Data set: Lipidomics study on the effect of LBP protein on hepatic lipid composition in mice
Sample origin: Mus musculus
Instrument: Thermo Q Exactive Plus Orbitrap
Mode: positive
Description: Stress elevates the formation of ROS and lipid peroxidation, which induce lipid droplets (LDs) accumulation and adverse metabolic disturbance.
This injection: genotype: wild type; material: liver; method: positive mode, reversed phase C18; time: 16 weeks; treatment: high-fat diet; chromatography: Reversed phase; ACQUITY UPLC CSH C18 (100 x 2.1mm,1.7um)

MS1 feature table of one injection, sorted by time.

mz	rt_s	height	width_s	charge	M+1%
878.8188	1309	1.8e5	8	-	-
853.8094	1309	1.8e5	8	1	37
782.5739	1309	1.5e5	7	-	-
824.7755	1309	1.4e5	8	-	-
857.7616	1309	1.4e5	8	1	65
850.7899	1309	1.2e5	8	-	-
881.8394	1309	1.2e5	8	1	45
897.7354	1309	1.1e5	8	-	-
810.6056	1309	1.1e5	7	-	-
806.5745	1309	1.0e5	6	-	-
900.8060	1309	9.8e4	20	-	-
782.5740	1344	1.5e5	7	1	43
760.5884	1344	1.4e5	7	-	-
758.5737	1344	1.4e5	11	1	50
877.8088	1376	3.5e5	40	1	70
880.8366	1376	2.9e5	39	1	56
902.8208	1376	2.5e5	8	-	-
782.5736	1376	2.4e5	7	1	51
904.8361	1376	2.3e5	37	1	54
853.8089	1376	2.1e5	47	1	36
806.5737	1376	2.0e5	10	1	46
857.7611	1376	1.9e5	50	1	53
810.6048	1376	1.5e5	8	1	46
895.7186	1376	1.1e5	33	-	-
908.8675	1376	9.7e4	15	-	-
758.5733	1378	2.9e5	7	1	52
760.5884	1378	2.5e5	8	1	41
786.6043	1378	1.7e5	7	1	47
879.7459	1390	2.6e5	40	1	57
786.6044	1390	1.8e5	8	-	-
874.7898	1392	4.2e5	39	1	56
848.7747	1392	1.4e5	20	-	-
900.8049	1392	1.2e5	39	-	-
872.7747	1392	1.0e5	32	1	62
876.8054	1393	5.7e5	40	-	-
824.7747	1393	1.8e5	35	-	-
852.8057	1399	4.1e5	46	-	-
881.7612	1399	3.4e5	42	1	60
903.8239	1399	1.8e5	37	-	-
850.7897	1399	1.7e5	39	1	55
879.8217	1399	1.4e5	18	-	-
897.7342	1399	1.2e5	56	-	-
825.7783	1399	1.1e5	28	-	-
758.5738	1436	2.4e5	6	-	-
760.5887	1436	2.3e5	8	-	-
